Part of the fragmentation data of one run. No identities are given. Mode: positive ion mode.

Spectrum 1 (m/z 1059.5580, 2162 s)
[713.5129, 4],
[893.8269, 3],
[1039.7629, 7],
[1057.8158, 100]

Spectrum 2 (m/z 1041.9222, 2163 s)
[249.0832, 19],
[873.9068, 3],
[1009.7563, 44],
[1010.8179, 19],
[1021.7812, 3],
[1023.7607, 100],
[1024.8452, 42]

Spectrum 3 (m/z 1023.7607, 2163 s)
[217.0817, 7],
[230.9797, 17],
[249.1447, 100],
[250.1913, 3],
[408.6849, 8],
[519.4242, 15],
[520.4978, 4],
[561.5823, 4],
[599.4910, 83],
[600.4380, 19],
[641.4587, 5],
[655.5574, 84],
[656.6464, 11],
[673.3861, 33],
[674.5286, 6],
[775.2961, 4],
[793.8506, 11]

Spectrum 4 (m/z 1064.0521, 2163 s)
[271.0714, 84],
[272.0429, 5],
[289.1847, 12],
[527.5828, 30],
[528.5811, 7],
[643.5375, 3],
[695.4542, 7],
[713.5761, 16],
[714.5701, 6],
[815.9863, 70],
[817.0450, 42],
[818.0179, 5],
[878.0447, 3],
[895.9432, 88],
[896.9467, 53],
[897.9646, 12],
[951.9512, 47],
[952.9502, 28],
[954.0830, 10],
[969.9584, 5],
[970.9553, 6],
[1031.8582, 100],
[1032.8638, 62],
[1034.0049, 14],
[1045.8291, 53],
[1046.9578, 36],
[1048.0177, 10],
[1062.0061, 34]

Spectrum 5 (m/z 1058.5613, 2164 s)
[406.6549, 3],
[713.6600, 5],
[815.9629, 6],
[816.9960, 4],
[903.8604, 3],
[919.7319, 3],
[922.1004, 6],
[922.8420, 4],
[994.8224, 3],
[1022.5401, 3],
[1038.8337, 100],
[1039.6912, 17],
[1040.7369, 5],
[1051.0591, 4],
[1055.8254, 6],
[1056.7939, 7]

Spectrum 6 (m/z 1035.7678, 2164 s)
[221.1745, 27],
[223.1863, 13],
[265.2643, 49],
[309.3383, 33],
[313.2142, 40],
[314.2737, 15],
[353.2766, 38],
[357.3780, 100],
[397.2983, 51],
[399.2160, 17],
[441.4966, 53],
[485.1884, 64],
[486.2939, 12],
[529.4225, 68],
[572.9706, 22],
[573.7824, 15],
[617.3478, 31],
[683.5075, 14],
[705.3724, 37],
[709.4255, 20],
[727.4138, 22],
[767.4554, 13],
[811.6979, 83],
[859.5577, 15],
[947.6315, 79],
[948.7985, 30],
[991.7186, 75],
[992.8420, 44]

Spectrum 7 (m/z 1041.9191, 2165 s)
[249.0647, 15],
[873.7194, 3],
[1009.8453, 36],
[1010.8623, 19],
[1021.8240, 3],
[1023.8621, 100],
[1024.8347, 36]

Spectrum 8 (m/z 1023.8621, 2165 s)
[221.1832, 3],
[231.0326, 14],
[249.0529, 100],
[281.2086, 4],
[408.8111, 3],
[427.4030, 12],
[505.4267, 12],
[519.5182, 9],
[599.3898, 91],
[600.4402, 10],
[641.5035, 7],
[655.5135, 70],
[656.7467, 18],
[673.5517, 27],
[674.4120, 10],
[793.7470, 4],
[992.0014, 5]

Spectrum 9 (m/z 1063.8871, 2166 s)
[271.0625, 80],
[289.1002, 11],
[527.5152, 26],
[528.5656, 10],
[695.6023, 8],
[713.6397, 16],
[714.6323, 5],
[815.9078, 56],
[816.9798, 37],
[818.0283, 5],
[895.8928, 100],
[896.9360, 47],
[897.9741, 12],
[951.9666, 39],
[952.9588, 29],
[954.0578, 7],
[969.9714, 5],
[971.0561, 4],
[1029.9830, 4],
[1031.3359, 13],
[1031.9567, 86],
[1032.9250, 55],
[1033.8615, 12],
[1045.8285, 46],
[1046.8978, 41],
[1047.9813, 7],
[1061.2856, 6],
[1061.9104, 34]

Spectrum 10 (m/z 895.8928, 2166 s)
[527.4973, 3],
[816.0082, 15],
[816.8965, 7],
[818.0433, 4],
[877.9706, 1],
[893.7316, 8],
[895.8926, 100]

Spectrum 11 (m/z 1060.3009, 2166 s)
[271.1826, 4],
[406.3553, 5],
[643.5953, 4],
[713.5791, 19],
[814.0072, 4],
[893.9653, 5],
[1029.9597, 7],
[1057.9873, 100]

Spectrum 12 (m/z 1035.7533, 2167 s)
[221.2294, 18],
[265.1910, 52],
[309.2768, 79],
[313.3243, 64],
[353.3025, 39],
[357.2768, 56],
[397.3231, 50],
[441.3556, 46],
[485.2673, 34],
[529.4361, 26],
[573.3787, 36],
[617.3608, 37],
[618.4664, 16],
[621.4265, 25],
[661.5007, 17],
[665.1991, 17],
[793.5694, 17],
[797.7526, 22],
[811.5273, 100],
[815.6592, 17],
[903.7049, 34],
[904.8530, 19],
[929.4509, 20],
[930.2354, 17],
[947.7897, 69],
[948.7844, 21],
[991.7109, 48],
[992.8608, 33]

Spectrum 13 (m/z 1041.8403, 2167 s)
[249.0104, 16],
[873.8141, 4],
[1009.8065, 47],
[1010.8304, 17],
[1021.8992, 5],
[1023.1519, 9],
[1023.7957, 100],
[1024.8442, 42]

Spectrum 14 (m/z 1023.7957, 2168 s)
[231.1237, 15],
[249.1343, 100],
[305.1591, 3],
[390.4726, 4],
[406.7825, 3],
[408.6757, 11],
[425.4260, 5],
[427.5034, 10],
[505.4926, 14],
[519.6526, 18],
[561.7199, 8],
[599.4894, 100],
[600.4666, 9],
[641.6890, 5],
[655.5175, 97],
[656.5891, 21],
[673.5501, 40],
[674.5969, 4],
[776.0317, 4],
[793.6427, 7]

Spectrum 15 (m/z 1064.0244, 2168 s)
[271.1951, 89],
[289.1314, 11],
[527.5403, 25],
[528.5264, 6],
[643.5840, 4],
[695.6180, 8],
[713.6198, 21],
[714.6307, 5],
[815.9775, 59],
[816.9586, 37],
[817.9329, 7],
[893.9882, 5],
[895.9489, 86],
[896.9084, 56],
[897.9706, 14],
[951.2995, 4],
[951.9979, 49],
[952.9476, 26],
[954.1108, 8],
[970.0090, 6],
[1029.9814, 5],
[1031.8635, 100],
[1032.9817, 54],
[1034.0122, 14],
[1045.9803, 64],
[1046.9901, 29],
[1048.2173, 7],
[1061.9485, 50]

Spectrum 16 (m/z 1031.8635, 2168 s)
[257.0690, 73],
[257.9766, 4],
[527.6258, 58],
[528.5246, 17],
[663.3811, 7],
[681.6974, 9],
[815.9260, 23],
[817.0007, 19],
[952.3682, 5],
[1014.8459, 19],
[1030.0105, 100]

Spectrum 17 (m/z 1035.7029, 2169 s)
[221.1254, 30],
[265.2503, 73],
[309.2585, 52],
[313.2194, 53],
[353.2231, 66],
[355.4089, 17],
[397.4111, 67],
[398.3872, 19],
[441.3633, 68],
[485.2519, 56],
[529.3464, 68],
[533.4763, 21],
[573.4228, 40],
[577.0568, 20],
[617.4736, 48],
[661.4744, 26],
[709.3422, 45],
[723.6479, 18],
[727.6739, 22],
[753.5435, 18],
[811.5806, 100],
[812.5759, 38],
[859.5800, 29],
[903.5912, 18],
[947.7222, 75],
[948.6268, 29],
[991.7879, 45],
[992.7486, 39]

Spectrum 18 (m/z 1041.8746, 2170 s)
[249.1718, 15],
[873.7764, 4],
[1009.8095, 43],
[1010.9764, 18],
[1021.7033, 6],
[1023.7928, 100],
[1024.8381, 43]

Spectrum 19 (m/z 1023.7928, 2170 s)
[217.0642, 5],
[231.1077, 23],
[249.0808, 100],
[250.0440, 4],
[389.4510, 9],
[406.9651, 9],
[407.6935, 50],
[408.7210, 11],
[409.7387, 5],
[427.4598, 6],
[505.4409, 14],
[506.5767, 7],
[519.5814, 9],
[599.4764, 75],
[600.5147, 17],
[641.5936, 4],
[655.4925, 87],
[656.6345, 19],
[673.5102, 45],
[674.5751, 5],
[773.8946, 4],
[992.8924, 3]

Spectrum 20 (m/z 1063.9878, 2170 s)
[271.0058, 27],
[289.1252, 3],
[527.5399, 10],
[528.4705, 2],
[643.6315, 2],
[695.6237, 2],
[713.4940, 11],
[714.4777, 2],
[815.9329, 18],
[816.9582, 11],
[818.0505, 3],
[879.1403, 2],
[895.8721, 31],
[896.8655, 17],
[897.9073, 3],
[951.9681, 14],
[952.9866, 9],
[969.9785, 2],
[1029.9509, 2],
[1031.9241, 34],
[1032.9668, 17],
[1034.0344, 5],
[1043.9901, 1],
[1046.0090, 17],
[1046.9915, 10],
[1047.9431, 2],
[1061.7971, 17],
[1063.9874, 100]

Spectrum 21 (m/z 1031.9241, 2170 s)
[257.0060, 16],
[527.6638, 5],
[528.5999, 3],
[607.6362, 5],
[663.5073, 3],
[682.5926, 1],
[815.7574, 7],
[816.9966, 3],
[818.2502, 1],
[995.6575, 1],
[1029.9738, 10],
[1031.9155, 100]

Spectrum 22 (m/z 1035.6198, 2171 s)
[265.2826, 65],
[309.3127, 57],
[353.2796, 82],
[355.2388, 31],
[357.2540, 84],
[397.3494, 48],
[441.3506, 63],
[485.3083, 56],
[529.4513, 46],
[547.4034, 15],
[573.3248, 31],
[617.2544, 49],
[661.5253, 27],
[683.7661, 44],
[705.7114, 15],
[709.4218, 19],
[727.6527, 34],
[753.6170, 16],
[771.7516, 23],
[811.6974, 100],
[812.7066, 43],
[815.7625, 36],
[841.3718, 15],
[903.8350, 26],
[947.7348, 62],
[948.5896, 20],
[991.7900, 55],
[992.7133, 28]

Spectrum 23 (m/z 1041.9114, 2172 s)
[249.1435, 20],
[873.9070, 4],
[1009.8196, 52],
[1010.8360, 22],
[1021.8079, 8],
[1023.3406, 21],
[1023.9416, 100],
[1024.8113, 48]

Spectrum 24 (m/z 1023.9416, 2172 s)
[217.0070, 7],
[231.1244, 22],
[249.0085, 100],
[249.9906, 5],
[305.3008, 5],
[408.4960, 5],
[409.2127, 5],
[427.4429, 8],
[505.4897, 16],
[519.7088, 11],
[599.4919, 57],
[600.4991, 12],
[641.4174, 9],
[654.8353, 8],
[655.5062, 86],
[656.7111, 14],
[673.3986, 25],
[674.1104, 4],
[794.1264, 6]

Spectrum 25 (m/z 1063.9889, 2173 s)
[270.9945, 80],
[272.1351, 5],
[289.1285, 10],
[527.4893, 22],
[528.5945, 8],
[643.4556, 6],
[695.5367, 7],
[713.5234, 31],
[714.6159, 11],
[816.0103, 60],
[816.9666, 34],
[818.0235, 6],
[877.8408, 6],
[879.0566, 4],
[895.8815, 93],
[896.9782, 51],
[898.1307, 10],
[951.9383, 42],
[952.9295, 34],
[969.9548, 5],
[1029.9612, 6],
[1031.8718, 100],
[1032.8696, 49],
[1033.8265, 13],
[1045.8594, 44],
[1047.0067, 28],
[1047.9396, 4],
[1061.8860, 76]

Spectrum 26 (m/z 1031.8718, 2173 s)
[238.9730, 18],
[257.0630, 94],
[527.4717, 73],
[663.5892, 17],
[665.8823, 5],
[798.1575, 6],
[815.9469, 68],
[816.8602, 31],
[818.2047, 6],
[878.1536, 7],
[919.9810, 6],
[1029.9478, 100]

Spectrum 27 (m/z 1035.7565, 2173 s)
[265.2668, 49],
[309.2703, 98],
[313.3040, 99],
[353.3533, 70],
[357.2913, 67],
[397.3559, 58],
[441.3611, 65],
[485.2676, 45],
[529.4024, 48],
[573.6140, 39],
[577.2908, 30],
[617.4166, 31],
[618.4898, 22],
[621.5424, 38],
[665.3439, 38],
[683.4708, 27],
[705.4592, 38],
[709.3400, 26],
[771.4467, 24],
[793.6547, 24],
[811.5768, 100],
[885.6586, 22],
[903.6266, 28],
[947.7364, 50],
[948.7565, 21],
[991.5935, 67],
[992.8226, 30],
[1017.6865, 23]

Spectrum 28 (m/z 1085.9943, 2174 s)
[261.0446, 10],
[293.0338, 100],
[294.1341, 4],
[549.5721, 4],
[735.5096, 5],
[917.0125, 3],
[917.9514, 37],
[918.9263, 17],
[919.9873, 5],
[951.9630, 6],
[953.0093, 3],
[1053.8787, 10],
[1054.9540, 7],
[1065.9670, 4],
[1066.9326, 4],
[1067.9180, 32],
[1069.0256, 20],
[1069.9685, 4],
[1083.0869, 4],
[1083.8575, 23]

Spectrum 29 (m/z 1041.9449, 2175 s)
[249.0521, 17],
[1007.8992, 4],
[1009.7460, 46],
[1010.8755, 19],
[1021.8878, 9],
[1023.1296, 10],
[1023.7996, 100],
[1024.7961, 47]

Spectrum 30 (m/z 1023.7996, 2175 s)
[217.0304, 10],
[231.0842, 11],
[249.1076, 100],
[253.3189, 5],
[389.6823, 11],
[425.2641, 6],
[427.4525, 16],
[475.7426, 3],
[505.5335, 14],
[519.4799, 7],
[561.7689, 3],
[585.4603, 4],
[599.4106, 77],
[600.3803, 10],
[641.4142, 5],
[642.5333, 3],
[655.5029, 67],
[656.4053, 9],
[671.6355, 3],
[673.4763, 41],
[674.4094, 3],
[775.9756, 3]

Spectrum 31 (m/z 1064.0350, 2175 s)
[271.0230, 94],
[289.1589, 7],
[527.5872, 33],
[528.5968, 5],
[695.6182, 8],
[713.6168, 47],
[714.5809, 14],
[815.3676, 6],
[816.0892, 56],
[817.0264, 27],
[818.0150, 9],
[894.9072, 5],
[895.9894, 87],
[896.9504, 43],
[897.9814, 11],
[951.8597, 48],
[952.9900, 25],
[953.9371, 5],
[970.0828, 5],
[1029.7888, 9],
[1031.7842, 100],
[1032.9009, 51],
[1034.0071, 11],
[1043.9487, 7],
[1045.8716, 57],
[1046.9229, 30],
[1047.9015, 7],
[1061.9408, 82]

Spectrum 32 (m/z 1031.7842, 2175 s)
[256.9998, 61],
[525.6594, 5],
[527.5377, 47],
[528.5621, 16],
[662.8757, 13],
[663.7629, 13],
[677.1022, 5],
[681.5064, 11],
[798.9916, 6],
[815.9927, 98],
[817.2300, 17],
[913.9707, 4],
[995.1463, 5],
[996.6927, 9],
[999.6725, 6],
[1029.9802, 100]

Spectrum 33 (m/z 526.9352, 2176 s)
[133.1621, 15],
[177.1246, 14],
[199.1699, 5],
[221.2104, 18],
[229.7789, 21],
[243.1133, 13],
[251.7345, 17],
[265.3150, 16],
[273.6954, 17],
[309.1610, 5],
[313.3711, 13],
[319.6584, 10],
[320.3560, 6],
[341.8702, 27],
[353.2866, 7],
[357.2118, 13],
[364.0570, 15],
[375.1795, 4],
[384.6917, 3],
[385.7312, 7],
[393.0468, 3],
[406.4970, 74],
[414.9688, 100],
[416.0267, 4],
[483.1662, 14],
[503.2104, 8],
[505.1518, 16],
[518.4086, 5]

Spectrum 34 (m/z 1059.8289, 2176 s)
[271.1676, 7],
[406.4512, 6],
[643.5899, 5],
[713.5358, 17],
[714.4531, 4],
[813.9521, 10],
[894.0925, 6],
[950.0278, 5],
[1029.9327, 8],
[1039.9619, 4],
[1057.8904, 100]

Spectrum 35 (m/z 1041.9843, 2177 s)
[249.0742, 15],
[873.7791, 3],
[1007.8588, 4],
[1009.8138, 45],
[1010.9241, 18],
[1021.7798, 8],
[1023.8279, 100],
[1024.8116, 39]

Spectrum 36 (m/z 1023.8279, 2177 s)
[217.0238, 5],
[231.1945, 17],
[249.0575, 100],
[250.1864, 5],
[251.0487, 3],
[253.2617, 3],
[305.1031, 5],
[388.7380, 3],
[390.6614, 4],
[407.4061, 29],
[408.7632, 4],
[427.2464, 7],
[505.5111, 11],
[519.5238, 11],
[561.5495, 4],
[599.4594, 64],
[600.4452, 11],
[603.5243, 4],
[653.5822, 8],
[655.5161, 80],
[656.5876, 24],
[673.4785, 36],
[674.2755, 7],
[793.8291, 13]

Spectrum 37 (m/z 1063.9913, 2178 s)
[271.0583, 87],
[289.1516, 10],
[527.5088, 29],
[528.6248, 9],
[643.4250, 9],
[713.5154, 58],
[714.5767, 20],
[715.5544, 6],
[815.9185, 48],
[817.0834, 29],
[818.1054, 7],
[894.0270, 7],
[895.2673, 11],
[895.9726, 81],
[896.9559, 44],
[897.9902, 12],
[952.1182, 33],
[953.0401, 22],
[954.0886, 6],
[970.1733, 6],
[1029.9626, 12],
[1031.1141, 10],
[1031.8726, 91],
[1032.8800, 41],
[1033.9039, 10],
[1045.9240, 57],
[1046.8892, 32],
[1061.9619, 100]

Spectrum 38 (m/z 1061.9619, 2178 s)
[239.0303, 4],
[271.0466, 89],
[527.5682, 18],
[596.7264, 17],
[695.5518, 16],
[813.9708, 29],
[814.9205, 12],
[815.9893, 52],
[878.2001, 12],
[893.8694, 26],
[894.8799, 10],
[896.0368, 100],
[910.1993, 3],
[950.0396, 19],
[951.0449, 6],
[951.9007, 60],
[968.0835, 8],
[1029.9269, 50],
[1031.2606, 9],
[1032.0459, 100],
[1044.0442, 14],
[1045.4135, 24],
[1046.1281, 36]

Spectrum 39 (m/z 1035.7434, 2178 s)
[221.2672, 22],
[309.3002, 45],
[313.2739, 74],
[353.1845, 96],
[357.3111, 100],
[358.3828, 24],
[397.2975, 81],
[441.3936, 61],
[485.3573, 52],
[489.3816, 20],
[529.2911, 32],
[533.2612, 26],
[573.4888, 32],
[617.4147, 28],
[621.3499, 22],
[661.6230, 30],
[665.5647, 24],
[683.6545, 40],
[723.3607, 19],
[727.6008, 19],
[749.4535, 19],
[793.3637, 23],
[811.6120, 55],
[859.5518, 20],
[904.5519, 19],
[947.6417, 57],
[948.7915, 46],
[991.7303, 48]

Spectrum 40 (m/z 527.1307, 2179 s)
[133.0749, 14],
[199.1543, 8],
[199.7651, 4],
[207.8152, 8],
[221.2355, 21],
[265.1185, 7],
[295.6864, 6],
[309.2623, 8],
[313.3488, 10],
[319.8496, 12],
[341.7632, 19],
[353.2357, 7],
[357.3415, 12],
[363.8154, 18],
[375.4245, 3],
[385.7119, 6],
[406.4695, 70],
[414.9724, 100],
[415.8495, 3],
[482.8724, 6],
[483.7430, 5],
[503.4149, 9],
[504.8857, 8],
[505.5484, 4],
[518.3510, 8],
[519.1371, 5]

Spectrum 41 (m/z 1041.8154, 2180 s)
[249.0390, 16],
[1007.8627, 4],
[1009.2202, 10],
[1009.8311, 33],
[1010.9157, 15],
[1021.7600, 15],
[1023.6827, 100],
[1024.8857, 33]

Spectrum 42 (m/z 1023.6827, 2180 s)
[216.9981, 7],
[231.0900, 20],
[249.0141, 100],
[249.9958, 3],
[408.4830, 11],
[427.4165, 5],
[505.4102, 8],
[519.5856, 11],
[520.6573, 5],
[585.5764, 4],
[599.5388, 83],
[600.5584, 6],
[641.6017, 4],
[655.4536, 72],
[656.5161, 15],
[673.6243, 20],
[674.6553, 4],
[793.9932, 7],
[1004.9365, 4]

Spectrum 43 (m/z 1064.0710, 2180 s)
[271.0524, 66],
[289.1353, 7],
[527.6250, 19],
[528.5090, 7],
[643.4759, 9],
[695.6069, 5],
[713.5998, 58],
[714.5924, 24],
[715.7068, 6],
[816.0661, 38],
[817.0422, 19],
[893.8891, 6],
[895.9895, 66],
[896.9551, 33],
[897.8901, 8],
[951.3128, 5],
[951.9625, 31],
[952.9453, 18],
[953.9460, 6],
[1029.9866, 11],
[1030.9932, 7],
[1031.9133, 71],
[1032.8912, 43],
[1034.1450, 12],
[1043.9347, 7],
[1045.8975, 41],
[1046.9231, 18],
[1061.9871, 100]

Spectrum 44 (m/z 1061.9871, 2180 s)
[271.0698, 66],
[289.1562, 15],
[525.6075, 9],
[527.4688, 18],
[695.6797, 6],
[813.9093, 28],
[815.3375, 5],
[815.9979, 47],
[875.8594, 5],
[893.8632, 47],
[894.8621, 13],
[896.0196, 100],
[914.0894, 3],
[949.4869, 5],
[950.0887, 12],
[950.9456, 3],
[951.9363, 41],
[968.8874, 5],
[970.0267, 9],
[1029.9302, 57],
[1030.9966, 12],
[1031.9003, 87],
[1043.7726, 21],
[1044.8136, 12],
[1045.7701, 18]

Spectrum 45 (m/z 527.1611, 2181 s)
[133.1263, 12],
[177.1690, 13],
[199.1554, 12],
[221.2042, 22],
[251.8315, 18],
[265.1683, 10],
[273.8140, 17],
[295.7013, 4],
[309.2019, 4],
[313.2445, 12],
[319.9090, 12],
[341.9734, 28],
[353.3050, 5],
[357.3492, 14],
[363.7940, 13],
[375.3681, 4],
[385.9099, 14],
[392.6806, 3],
[397.3333, 4],
[406.4461, 64],
[414.9786, 100],
[415.8900, 6],
[482.8499, 11],
[483.5162, 7],
[503.4719, 6],
[504.9744, 15],
[518.3763, 7],
[520.3737, 4]

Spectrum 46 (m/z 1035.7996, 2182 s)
[221.1152, 30],
[265.1530, 52],
[309.2495, 49],
[313.2579, 70],
[353.2215, 63],
[357.2923, 89],
[381.2129, 20],
[397.3317, 31],
[485.3524, 56],
[529.4886, 45],
[533.4167, 30],
[573.4866, 49],
[617.4550, 34],
[661.5516, 21],
[705.5358, 22],
[709.3761, 20],
[723.4789, 42],
[727.6252, 23],
[753.3879, 31],
[811.5231, 100],
[812.5307, 22],
[815.7941, 38],
[841.5604, 25],
[903.7197, 28],
[947.6612, 59],
[948.7278, 42],
[991.7232, 66],
[992.7702, 28]

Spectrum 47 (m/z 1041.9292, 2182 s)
[249.0073, 16],
[1007.7454, 7],
[1008.9677, 5],
[1009.8780, 40],
[1010.8333, 16],
[1021.7986, 18],
[1022.9689, 12],
[1023.9033, 100],
[1024.8494, 38]

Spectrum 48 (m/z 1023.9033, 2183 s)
[216.9290, 6],
[231.0144, 22],
[235.2908, 3],
[249.0039, 100],
[305.2627, 3],
[347.8217, 6],
[387.7382, 4],
[405.4719, 11],
[407.4515, 40],
[475.6596, 9],
[505.5435, 5],
[519.4861, 13],
[585.4800, 6],
[599.4919, 76],
[600.4081, 25],
[603.3170, 5],
[641.4018, 7],
[654.3649, 4],
[655.5244, 85],
[656.5566, 16],
[671.6178, 4],
[673.4226, 34],
[674.6267, 7],
[723.4232, 3],
[791.5057, 3],
[793.7691, 4],
[991.9413, 4],
[1015.9022, 4]

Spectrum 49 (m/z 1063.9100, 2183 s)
[271.0163, 66],
[289.1622, 6],
[527.5569, 18],
[528.6039, 6],
[643.4177, 9],
[713.5472, 75],
[714.6133, 35],
[715.6891, 7],
[816.0410, 38],
[817.0255, 19],
[877.8845, 6],
[893.9424, 9],
[895.9319, 70],
[896.9702, 29],
[897.9716, 6],
[951.9719, 29],
[952.9934, 23],
[1029.9817, 13],
[1031.2024, 13],
[1031.9624, 64],
[1032.8621, 35],
[1034.0352, 10],
[1043.9479, 6],
[1044.9601, 8],
[1045.9905, 39],
[1046.9321, 18],
[1061.3789, 16],
[1061.9956, 100]

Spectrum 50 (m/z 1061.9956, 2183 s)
[253.1505, 1],
[271.1284, 43],
[289.0513, 8],
[525.5283, 8],
[526.5065, 2],
[527.4653, 16],
[639.7332, 2],
[643.5967, 2],
[695.6977, 7],
[813.9459, 16],
[814.9418, 9],
[816.0948, 24],
[875.7960, 4],
[893.8951, 31],
[895.1440, 17],
[896.0740, 41],
[949.8563, 18],
[951.0585, 2],
[952.0635, 12],
[1029.9724, 25],
[1031.8065, 38],
[1043.9746, 12],
[1045.2271, 5],
[1045.9967, 23],
[1061.9912, 100]

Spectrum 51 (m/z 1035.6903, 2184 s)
[265.2585, 34],
[309.2542, 87],
[311.2998, 15],
[313.2385, 39],
[353.3422, 54],
[357.2554, 100],
[397.4130, 50],
[441.4971, 16],
[485.4463, 53],
[529.3159, 30],
[530.3087, 17],
[573.3553, 43],
[617.5240, 35],
[639.6868, 22],
[661.3884, 24],
[665.3155, 21],
[703.5554, 16],
[705.6589, 23],
[709.5960, 18],
[724.6127, 24],
[727.7520, 15],
[797.4242, 23],
[811.5890, 35],
[812.5317, 18],
[903.7951, 18],
[947.8968, 65],
[992.0068, 26],
[992.8093, 24]

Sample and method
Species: Natrarchaeobius chitinivorans
Acquired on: LTQ XL
Preparation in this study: Freeze-dried biomass extracted by modified Bligh-Dyer, redissolved in hexane:isopropanol:water, analysed by normal-phase HPLC-ion trap MS (LTQ XL).
Setting: hypersaline lake isolate
Material: archaeal biomass lipid extract
Title: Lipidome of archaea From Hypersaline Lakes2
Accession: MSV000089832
